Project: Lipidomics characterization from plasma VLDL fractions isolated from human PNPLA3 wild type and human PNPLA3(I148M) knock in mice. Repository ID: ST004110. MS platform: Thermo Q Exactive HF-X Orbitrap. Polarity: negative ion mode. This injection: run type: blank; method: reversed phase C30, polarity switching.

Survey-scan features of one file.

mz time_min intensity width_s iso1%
247.795 16.96 1.2e5 35 -
230.041 16.96 8.7e4 5 -
455.394 16.96 8.4e4 10 -
224.851 16.97 1.9e5 10 -
232.932 16.97 1.3e5 41 -
250.160 16.97 1.2e5 52 -
582.909 16.97 1.1e5 52 -
384.082 16.98 1.3e5 11 -
1966.936 16.98 1.1e5 11 -
537.490 17.00 1.1e5 8 -
583.505 17.00 9.6e4 9 -
401.088 17.01 1.5e5 8 -
567.499 17.01 1.1e5 35 -
569.540 17.01 1.0e5 33 -
372.127 17.01 8.4e4 22 -
231.110 17.03 9.7e4 11 -
635.636 17.03 9.3e4 24 -
607.493 17.03 8.3e4 7 -
229.051 17.04 1.1e5 6 -
702.588 17.04 8.9e4 10 -
1667.960 17.06 1.5e5 51 -
659.467 17.06 1.0e5 12 -
393.943 17.06 1.0e5 9 -
593.458 17.07 1.2e5 6 -
1467.973 17.07 9.9e4 19 -
303.914 17.09 1.7e5 127 -
637.617 17.09 1.2e5 8 -
498.424 17.09 1.1e5 23 -
235.919 17.09 9.5e4 13 -
390.871 17.09 8.3e4 9 -
282.943 17.10 1.4e5 37 -
329.158 17.10 1.2e5 60 -
362.941 17.10 1.0e5 16 -
500.907 17.10 9.8e4 20 -
224.848 17.13 1.8e5 18 -
521.494 17.13 1.1e5 14 -
397.369 17.13 9.1e4 10 -
301.525 17.13 8.9e4 20 -
693.652 17.14 2.4e5 6 42
248.828 17.14 1.5e5 24 -
